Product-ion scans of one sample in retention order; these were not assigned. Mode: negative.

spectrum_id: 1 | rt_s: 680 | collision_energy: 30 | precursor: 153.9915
m/z (Th)  intensity
153.9916  62
127.0252  30
96.9588  3
87.9993  100
85.0032  19

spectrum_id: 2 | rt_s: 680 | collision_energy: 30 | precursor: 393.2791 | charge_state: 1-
m/z (Th)  intensity
268.0311  67
190.0810  74
165.0519  68
164.9922  100
133.0382  77
108.9311  67

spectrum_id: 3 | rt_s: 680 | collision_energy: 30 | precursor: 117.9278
m/z (Th)  intensity
117.9278  9
66.0085  100

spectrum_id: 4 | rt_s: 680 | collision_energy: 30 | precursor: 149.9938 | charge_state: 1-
m/z (Th)  intensity
130.9919  16
121.9808  34
109.0037  19
108.0194  96
106.0039  28
88.0160  14
83.0240  26
81.0981  14
65.9973  100
65.0133  65

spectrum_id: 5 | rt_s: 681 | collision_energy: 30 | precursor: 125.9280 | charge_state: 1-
m/z (Th)  intensity
125.9281  100
80.9043  1

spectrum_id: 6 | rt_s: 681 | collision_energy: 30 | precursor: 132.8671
m/z (Th)  intensity
132.8671  100
116.9200  3
115.9201  31
112.9848  6
106.0400  4
106.0042  3
90.0088  5
77.0133  4
68.9945  31
65.9973  6

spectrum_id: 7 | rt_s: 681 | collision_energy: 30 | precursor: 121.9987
m/z (Th)  intensity
121.9985  24
96.0193  80
79.9563  17
61.9872  100

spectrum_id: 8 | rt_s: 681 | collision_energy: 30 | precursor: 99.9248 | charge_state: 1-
m/z (Th)  intensity
99.9248  100
79.0404  1
60.9566  1

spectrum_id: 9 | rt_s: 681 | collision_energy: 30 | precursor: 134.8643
m/z (Th)  intensity
134.8652  100
99.9247  45

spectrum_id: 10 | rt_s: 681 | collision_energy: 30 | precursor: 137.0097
m/z (Th)  intensity
137.0098  100
109.9986  78
109.0032  92
99.9247  96
95.9750  30
80.9638  26
79.9561  33
77.9641  72
66.0084  86
65.9971  80

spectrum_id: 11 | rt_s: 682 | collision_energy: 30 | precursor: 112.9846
m/z (Th)  intensity
112.9845  3
68.9945  100

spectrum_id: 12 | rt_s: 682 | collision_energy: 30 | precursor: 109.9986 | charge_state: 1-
m/z (Th)  intensity
109.9987  100
99.9249  6
66.0085  2
65.9971  5

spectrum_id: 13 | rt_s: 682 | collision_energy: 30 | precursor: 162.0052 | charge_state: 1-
m/z (Th)  intensity
118.9917  9
118.0151  72
116.9202  8
115.9199  100
66.0086  51
61.9871  13

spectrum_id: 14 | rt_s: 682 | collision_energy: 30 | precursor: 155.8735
m/z (Th)  intensity
155.8737  83
113.9256  4
93.0003  3
85.0032  23
80.9641  25
77.0054  12
57.9745  100

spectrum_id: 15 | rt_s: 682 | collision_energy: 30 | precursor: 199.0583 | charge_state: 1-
m/z (Th)  intensity
164.9798  3
118.0036  7
61.9872  100

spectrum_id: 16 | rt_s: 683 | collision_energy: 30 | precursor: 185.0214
m/z (Th)  intensity
185.0218  19
158.0472  3
90.0087  100

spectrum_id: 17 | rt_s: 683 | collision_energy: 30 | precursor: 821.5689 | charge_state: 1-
m/z (Th)  intensity
659.8312  3
281.2495  3
164.9724  3
61.9872  100

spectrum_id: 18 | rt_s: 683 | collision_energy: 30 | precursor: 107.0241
m/z (Th)  intensity
107.0242  44
65.0133  100

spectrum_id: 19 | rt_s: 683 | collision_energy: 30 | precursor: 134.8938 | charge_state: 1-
m/z (Th)  intensity
134.8939  100
130.8229  1
99.9249  3
90.0088  1
83.0236  1
80.9640  1
66.0085  1
65.0133  1

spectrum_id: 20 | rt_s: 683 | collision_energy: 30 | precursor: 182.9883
m/z (Th)  intensity
112.9847  100
68.9946  67

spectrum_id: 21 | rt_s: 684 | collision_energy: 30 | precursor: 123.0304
m/z (Th)  intensity
96.0193  100
94.9799  19
79.9560  40
69.0358  7
65.9973  32
64.0054  14

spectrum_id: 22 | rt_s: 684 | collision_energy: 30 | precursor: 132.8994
m/z (Th)  intensity
132.8995  100
125.8942  3
115.9198  44
112.9846  16
106.0397  4
106.0038  7
90.0088  24
77.0134  6
68.9946  40
65.9973  5

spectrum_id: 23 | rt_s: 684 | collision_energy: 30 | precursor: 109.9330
m/z (Th)  intensity
99.9249  100
66.0084  20
65.9973  48
64.0053  15

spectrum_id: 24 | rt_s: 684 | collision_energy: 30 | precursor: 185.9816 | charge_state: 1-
m/z (Th)  intensity
185.9818  5
165.0102  5
164.9782  8
164.9294  6
159.0309  5
149.9956  5
118.0150  9
91.0121  19
90.0087  100
66.0086  10

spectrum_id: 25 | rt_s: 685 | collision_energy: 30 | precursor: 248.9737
m/z (Th)  intensity
248.9741  100
164.9905  7
135.9892  4
84.9945  4

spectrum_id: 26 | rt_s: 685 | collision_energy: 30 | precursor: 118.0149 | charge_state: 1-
m/z (Th)  intensity
118.0152  72
66.0086  100

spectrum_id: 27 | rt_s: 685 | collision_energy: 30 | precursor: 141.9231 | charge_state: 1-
m/z (Th)  intensity
141.9232  6
109.9331  15
100.9248  6
99.9248  100

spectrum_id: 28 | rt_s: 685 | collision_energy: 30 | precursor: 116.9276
m/z (Th)  intensity
116.9277  100
100.9248  3
99.9248  24
90.0087  9
66.0086  66

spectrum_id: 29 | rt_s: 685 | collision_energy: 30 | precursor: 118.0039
m/z (Th)  intensity
118.0042  19
66.0086  100

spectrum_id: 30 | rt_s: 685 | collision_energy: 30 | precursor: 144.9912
m/z (Th)  intensity
144.9913  9
115.9200  26
94.0037  16
90.0086  4
80.9947  100
80.9640  4
79.9562  5
66.0085  13
65.9973  10
62.9876  4

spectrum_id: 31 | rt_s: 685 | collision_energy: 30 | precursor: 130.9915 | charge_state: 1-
m/z (Th)  intensity
130.9916  3
65.9972  3
61.9871  100

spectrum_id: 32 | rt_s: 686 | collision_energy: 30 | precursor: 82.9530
m/z (Th)  intensity
82.9530  100
66.9580  7

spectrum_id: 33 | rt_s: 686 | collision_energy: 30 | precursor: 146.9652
m/z (Th)  intensity
61.9872  100

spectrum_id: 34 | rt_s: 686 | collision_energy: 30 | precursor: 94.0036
m/z (Th)  intensity
94.0037  100
90.9107  5
79.9561  23
76.8836  5
69.8972  5
67.0007  13
66.0085  22

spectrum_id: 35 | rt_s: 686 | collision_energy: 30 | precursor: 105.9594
m/z (Th)  intensity
105.9595  100
65.0133  6
61.9211  1

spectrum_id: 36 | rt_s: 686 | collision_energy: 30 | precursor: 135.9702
m/z (Th)  intensity
135.9704  100
109.9987  4
109.0033  3
105.9596  3
93.0195  20
87.9992  10
80.9641  19
66.0086  18
65.9972  6
65.0133  15

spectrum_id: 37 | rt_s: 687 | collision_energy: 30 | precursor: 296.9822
m/z (Th)  intensity
231.0060  5
224.9080  5
183.0114  4
165.0490  5
164.9959  10
164.9492  5
112.9846  100
111.9301  4
68.9945  52
68.9226  4

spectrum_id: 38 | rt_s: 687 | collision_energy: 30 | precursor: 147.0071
m/z (Th)  intensity
61.9871  100

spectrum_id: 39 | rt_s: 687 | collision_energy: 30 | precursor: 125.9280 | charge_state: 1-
m/z (Th)  intensity
125.9281  100
125.8986  4

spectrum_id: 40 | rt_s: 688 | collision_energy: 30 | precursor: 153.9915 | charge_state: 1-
m/z (Th)  intensity
153.9917  68
127.0255  18
87.9993  100
85.0033  13

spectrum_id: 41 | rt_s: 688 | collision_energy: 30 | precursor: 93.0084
m/z (Th)  intensity
93.0084  76
65.9974  100
65.0133  34

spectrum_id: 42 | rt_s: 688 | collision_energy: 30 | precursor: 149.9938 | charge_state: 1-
m/z (Th)  intensity
149.9934  26
121.9809  61
109.0033  30
108.0195  75
106.0038  63
90.0089  22
83.0240  18
80.9639  23
65.9972  100
65.0132  58

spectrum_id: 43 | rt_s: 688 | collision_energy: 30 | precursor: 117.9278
m/z (Th)  intensity
117.9278  6
66.0085  100

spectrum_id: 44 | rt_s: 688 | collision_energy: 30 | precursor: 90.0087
m/z (Th)  intensity
90.0087  100

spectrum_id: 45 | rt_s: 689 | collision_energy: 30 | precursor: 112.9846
m/z (Th)  intensity
112.9846  4
68.9945  100

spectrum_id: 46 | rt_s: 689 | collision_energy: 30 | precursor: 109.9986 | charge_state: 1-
m/z (Th)  intensity
109.9987  100
100.9251  1
99.9248  6
79.9566  1
70.0224  1
65.9972  5

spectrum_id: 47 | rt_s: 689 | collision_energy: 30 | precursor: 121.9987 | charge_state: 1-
m/z (Th)  intensity
121.9987  23
96.0192  70
71.9075  11
69.9896  14
64.0055  13
61.9871  100
58.0885  9

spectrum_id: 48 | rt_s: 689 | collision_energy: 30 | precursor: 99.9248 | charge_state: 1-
m/z (Th)  intensity
99.9248  100
98.1262  1

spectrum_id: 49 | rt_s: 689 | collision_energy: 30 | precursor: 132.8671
m/z (Th)  intensity
132.8671  100
129.9319  4
115.9200  26
112.9850  5
106.0037  4
90.0088  23
77.0135  8
68.9945  34
66.0211  3
65.9974  13

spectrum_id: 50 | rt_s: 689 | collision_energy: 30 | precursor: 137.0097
m/z (Th)  intensity
137.0098  87
109.9985  65
109.0036  100
99.9248  27
95.9747  20
79.9559  27
77.9643  30
66.0084  77
65.9971  58
65.0132  20

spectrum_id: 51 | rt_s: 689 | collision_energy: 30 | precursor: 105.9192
m/z (Th)  intensity
105.9192  100
81.9748  2
65.0132  22

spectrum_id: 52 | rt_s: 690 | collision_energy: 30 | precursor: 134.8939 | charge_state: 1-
m/z (Th)  intensity
134.8940  100
105.9596  1
99.9247  3
93.0197  1
80.9642  1
66.0086  1
65.0132  1

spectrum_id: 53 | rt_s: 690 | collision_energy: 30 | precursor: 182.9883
m/z (Th)  intensity
112.9847  100
68.9946  60

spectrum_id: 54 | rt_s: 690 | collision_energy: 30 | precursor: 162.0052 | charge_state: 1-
m/z (Th)  intensity
118.9918  8
118.0151  100
116.9202  5
115.9198  67
66.0086  70
61.9871  12

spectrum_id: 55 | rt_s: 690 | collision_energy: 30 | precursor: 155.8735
m/z (Th)  intensity
155.8737  72
113.9258  4
96.9592  4
93.0005  4
85.0033  18
80.9640  38
79.9562  6
77.0057  24
57.9745  100

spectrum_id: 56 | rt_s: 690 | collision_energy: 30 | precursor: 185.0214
m/z (Th)  intensity
185.0215  23
90.0087  100
66.0086  3

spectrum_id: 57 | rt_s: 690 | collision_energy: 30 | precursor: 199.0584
m/z (Th)  intensity
164.9901  5
118.0040  13
61.9871  100

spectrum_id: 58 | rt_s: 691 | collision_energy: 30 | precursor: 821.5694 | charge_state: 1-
m/z (Th)  intensity
281.2500  7
61.9871  100

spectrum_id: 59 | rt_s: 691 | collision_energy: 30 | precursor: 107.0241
m/z (Th)  intensity
107.0241  37
65.0133  100

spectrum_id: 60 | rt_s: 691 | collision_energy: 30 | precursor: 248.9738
m/z (Th)  intensity
248.9740  100
242.9389  4
164.9917  7
158.8390  5

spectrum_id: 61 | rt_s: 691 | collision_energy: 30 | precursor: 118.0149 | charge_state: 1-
m/z (Th)  intensity
118.0152  71
66.0086  100

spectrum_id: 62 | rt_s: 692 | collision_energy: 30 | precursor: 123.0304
m/z (Th)  intensity
106.9203  6
96.0193  100
94.9798  13
79.9561  36
65.9972  18
64.0053  16
61.9066  6

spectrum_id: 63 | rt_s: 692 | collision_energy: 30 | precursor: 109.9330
m/z (Th)  intensity
109.9332  17
99.9247  100
80.9638  24
65.9972  36
64.0055  22
53.0105  13

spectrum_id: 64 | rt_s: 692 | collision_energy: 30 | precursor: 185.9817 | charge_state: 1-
m/z (Th)  intensity
185.9826  6
164.9931  8
118.0152  19
91.0119  11
90.0087  100
66.0086  11

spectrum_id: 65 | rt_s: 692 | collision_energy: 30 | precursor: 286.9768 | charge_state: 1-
m/z (Th)  intensity
286.9767  100
164.9840  13
159.7328  10
108.9896  14
87.3696  11
85.8414  9
72.5044  8
58.7213  9
57.2249  9

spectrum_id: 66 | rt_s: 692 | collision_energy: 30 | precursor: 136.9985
m/z (Th)  intensity
109.9987  65
109.0034  100
99.9247  48
95.9749  21
93.0197  14
79.9561  16
77.9642  54
70.9924  14
66.0085  79
65.9972  68

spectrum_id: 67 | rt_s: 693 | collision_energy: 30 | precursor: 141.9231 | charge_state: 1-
m/z (Th)  intensity
141.9230  6
109.9330  16
100.9249  6
99.9248  100

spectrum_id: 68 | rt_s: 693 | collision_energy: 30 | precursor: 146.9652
m/z (Th)  intensity
61.9871  100

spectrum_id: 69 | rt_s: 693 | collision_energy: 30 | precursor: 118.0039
m/z (Th)  intensity
118.0041  20
66.0086  100

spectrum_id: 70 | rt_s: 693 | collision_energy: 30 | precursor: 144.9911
m/z (Th)  intensity
144.9913  5
115.9198  15
94.0037  18
90.0088  9
80.9946  100
80.9641  4
79.9561  6
66.0085  18
65.9973  12
62.9874  4

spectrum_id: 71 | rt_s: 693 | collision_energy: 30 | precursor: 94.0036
m/z (Th)  intensity
94.0037  100
79.9562  11
67.0007  10
66.0085  34
65.9974  10

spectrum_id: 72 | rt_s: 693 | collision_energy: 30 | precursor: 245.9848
m/z (Th)  intensity
61.9871  100

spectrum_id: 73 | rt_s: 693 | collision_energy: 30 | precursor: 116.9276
m/z (Th)  intensity
116.9277  96
99.9248  26
90.0087  15
66.0086  100

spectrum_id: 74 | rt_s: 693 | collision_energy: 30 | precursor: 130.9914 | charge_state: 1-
m/z (Th)  intensity
130.9920  4
65.9973  4
61.9872  100

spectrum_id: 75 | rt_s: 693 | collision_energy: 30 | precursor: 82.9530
m/z (Th)  intensity
82.9530  100
66.9580  7

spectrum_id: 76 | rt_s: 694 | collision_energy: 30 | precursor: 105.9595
m/z (Th)  intensity
105.9595  100
69.9914  1
65.0133  8

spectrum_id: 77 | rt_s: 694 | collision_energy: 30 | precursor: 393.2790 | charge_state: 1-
m/z (Th)  intensity
289.1431  85
245.0428  100
181.8970  81
164.9834  98
158.1205  91

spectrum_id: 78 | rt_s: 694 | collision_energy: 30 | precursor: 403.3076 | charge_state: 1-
m/z (Th)  intensity
360.0475  27
252.0092  27
190.9114  24
164.9846  100
110.0494  23

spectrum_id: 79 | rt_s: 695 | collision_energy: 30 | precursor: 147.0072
m/z (Th)  intensity
61.9871  100

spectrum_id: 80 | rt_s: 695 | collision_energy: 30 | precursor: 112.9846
m/z (Th)  intensity
112.9846  3
68.9946  100

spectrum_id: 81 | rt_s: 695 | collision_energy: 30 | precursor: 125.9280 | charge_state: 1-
m/z (Th)  intensity
125.9281  100
65.0791  1
60.0168  1

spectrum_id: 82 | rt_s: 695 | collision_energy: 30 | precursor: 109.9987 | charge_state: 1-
m/z (Th)  intensity
109.9987  100
100.9244  1
99.9250  7
66.0085  1
65.9971  4
64.0053  1
58.0290  1

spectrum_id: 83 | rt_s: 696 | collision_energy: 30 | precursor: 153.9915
m/z (Th)  intensity
153.9917  60
127.0252  11
87.9994  100
85.0033  9

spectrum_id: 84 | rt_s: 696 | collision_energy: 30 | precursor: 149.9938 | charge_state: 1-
m/z (Th)  intensity
149.9930  15
145.0727  12
121.9811  52
109.0036  23
108.0194  52
106.9627  11
106.0038  69
90.0087  44
65.9973  100
65.0133  41

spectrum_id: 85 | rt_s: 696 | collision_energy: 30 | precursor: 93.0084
m/z (Th)  intensity
93.0084  73
65.9973  100
65.0133  42

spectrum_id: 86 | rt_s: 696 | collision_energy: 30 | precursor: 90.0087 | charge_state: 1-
m/z (Th)  intensity
90.0087  100

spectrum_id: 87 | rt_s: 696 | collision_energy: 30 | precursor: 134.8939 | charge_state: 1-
m/z (Th)  intensity
134.8940  100
111.0856  1
99.9250  4
90.0087  1
87.9992  1
80.9640  1
66.0085  1
65.9972  1
65.0132  1
61.0542  1

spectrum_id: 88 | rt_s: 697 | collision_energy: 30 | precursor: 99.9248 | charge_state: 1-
m/z (Th)  intensity
99.9478  1
99.9248  100
98.9479  2

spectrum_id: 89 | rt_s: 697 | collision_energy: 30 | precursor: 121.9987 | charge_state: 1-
m/z (Th)  intensity
121.9989  68
96.0193  84
90.0086  13
79.9561  16
64.0055  11
61.9872  100
59.9297  11

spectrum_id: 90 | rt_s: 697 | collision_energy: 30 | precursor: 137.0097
m/z (Th)  intensity
137.0095  68
109.9986  91
109.0035  100
99.9247  14
95.9751  13
79.9563  17
77.9642  57
70.9925  21
66.0085  91
65.9972  63

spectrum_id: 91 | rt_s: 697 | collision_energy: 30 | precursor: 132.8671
m/z (Th)  intensity
132.8670  100
115.9200  26
112.9851  8
106.0039  9
90.0089  25
77.0133  20
68.9945  37
66.0086  4
65.9973  9
61.9871  6

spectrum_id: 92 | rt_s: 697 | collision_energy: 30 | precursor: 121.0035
m/z (Th)  intensity
121.0035  9
78.0989  7
65.9973  100
61.9871  33
56.0588  5

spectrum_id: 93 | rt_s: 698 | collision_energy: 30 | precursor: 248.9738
m/z (Th)  intensity
248.9739  100
206.0085  4
164.9850  6
164.9725  4
107.9997  4
55.0122  3

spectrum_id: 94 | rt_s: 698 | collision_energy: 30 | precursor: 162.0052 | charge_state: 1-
m/z (Th)  intensity
118.9918  6
118.0150  100
115.9198  32
66.0085  64
61.9871  9

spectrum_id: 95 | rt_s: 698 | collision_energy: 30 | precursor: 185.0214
m/z (Th)  intensity
185.0214  20
118.0151  5
90.0087  100
66.0085  5

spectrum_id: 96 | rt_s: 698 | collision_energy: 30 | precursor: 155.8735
m/z (Th)  intensity
155.8737  83
108.9898  6
96.9589  5
93.0003  13
85.0031  19
80.9641  47
79.9561  6
77.0055  33
66.0086  6
57.9745  100

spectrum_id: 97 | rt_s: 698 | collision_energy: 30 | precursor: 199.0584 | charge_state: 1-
m/z (Th)  intensity
165.0277  4
164.9824  4
160.0035  4
118.0042  19
65.9971  3
61.9872  100

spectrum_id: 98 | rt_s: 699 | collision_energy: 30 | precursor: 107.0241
m/z (Th)  intensity
107.0242  46
65.0133  100

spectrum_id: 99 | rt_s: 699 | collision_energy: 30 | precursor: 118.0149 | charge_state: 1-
m/z (Th)  intensity
118.0151  69
66.0086  100

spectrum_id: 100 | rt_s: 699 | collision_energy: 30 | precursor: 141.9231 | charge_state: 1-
m/z (Th)  intensity
141.9232  6
109.9331  18
100.9250  7
99.9248  100

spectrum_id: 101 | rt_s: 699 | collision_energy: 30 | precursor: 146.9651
m/z (Th)  intensity
61.9871  100

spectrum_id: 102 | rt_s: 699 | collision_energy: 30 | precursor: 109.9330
m/z (Th)  intensity
109.9332  12
99.9249  100
80.9646  8
66.0086  10
65.9972  44
65.9227  7
64.0054  15
54.0311  7

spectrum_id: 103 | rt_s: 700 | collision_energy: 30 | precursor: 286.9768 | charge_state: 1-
m/z (Th)  intensity
286.9772  100
266.9606  6
164.9892  7
164.9779  8
142.9856  7
108.9898  11
86.0482  5

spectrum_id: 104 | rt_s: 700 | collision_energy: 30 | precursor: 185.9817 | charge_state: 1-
m/z (Th)  intensity
185.9808  7
165.0355  5
164.9835  8
164.9275  5
118.0152  41
91.0123  17
91.0058  9
90.0086  100
66.0084  11
65.9972  5

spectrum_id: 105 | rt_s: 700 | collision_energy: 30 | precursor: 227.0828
m/z (Th)  intensity
227.0830  100
164.9851  7
111.1147  4
61.9871  7

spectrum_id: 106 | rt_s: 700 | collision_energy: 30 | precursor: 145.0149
m/z (Th)  intensity
145.0149  36
132.0071  14
115.9199  15
94.0037  42
90.0087  14
80.9946  100
79.9561  11
66.0086  33
65.9973  18
62.9875  10

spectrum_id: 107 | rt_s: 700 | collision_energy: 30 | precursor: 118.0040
m/z (Th)  intensity
118.0040  17
66.0086  100

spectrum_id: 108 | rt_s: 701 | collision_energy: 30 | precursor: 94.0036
m/z (Th)  intensity
94.0036  100
85.0569  4
79.9561  10
66.0084  30
65.9973  11

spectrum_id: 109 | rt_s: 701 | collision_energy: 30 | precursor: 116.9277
m/z (Th)  intensity
116.9277  86
99.9249  24
90.0088  15
66.0086  100

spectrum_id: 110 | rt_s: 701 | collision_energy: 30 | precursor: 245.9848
m/z (Th)  intensity
61.9872  100

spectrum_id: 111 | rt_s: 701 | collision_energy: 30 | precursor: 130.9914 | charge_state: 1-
m/z (Th)  intensity
65.9974  6
61.9872  100

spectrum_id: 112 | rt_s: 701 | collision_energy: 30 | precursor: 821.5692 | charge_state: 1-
m/z (Th)  intensity
281.2505  6
61.9872  100

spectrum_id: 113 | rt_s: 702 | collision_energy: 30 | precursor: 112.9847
m/z (Th)  intensity
112.9848  3
68.9946  100

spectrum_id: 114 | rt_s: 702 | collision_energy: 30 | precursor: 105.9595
m/z (Th)  intensity
105.9595  100
82.2232  1
65.0133  13

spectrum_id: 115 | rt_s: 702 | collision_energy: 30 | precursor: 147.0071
m/z (Th)  intensity
61.9871  100

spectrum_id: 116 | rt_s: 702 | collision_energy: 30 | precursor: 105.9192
m/z (Th)  intensity
105.9192  100
85.8880  2
80.9092  2
65.0132  18
60.0919  2

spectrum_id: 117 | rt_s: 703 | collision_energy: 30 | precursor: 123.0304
m/z (Th)  intensity
98.9610  8
96.0192  100
94.9800  17
79.9562  41
65.9973  54
64.0055  8
57.9744  10

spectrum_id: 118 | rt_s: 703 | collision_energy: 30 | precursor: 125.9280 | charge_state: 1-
m/z (Th)  intensity
125.9281  100
121.1356  1
109.8983  1
105.0490  1
102.8876  1
83.9179  1

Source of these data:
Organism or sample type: Homo sapiens
Mass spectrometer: Thermo Q Exactive Orbitrap
This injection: strain: T24 bladder cancer cell line; material: cultured cells; time: 24 h; method: negative mode, reversed phase; sample source: T24 cells; treatment: Hypoxia plus glucose restriction
Study: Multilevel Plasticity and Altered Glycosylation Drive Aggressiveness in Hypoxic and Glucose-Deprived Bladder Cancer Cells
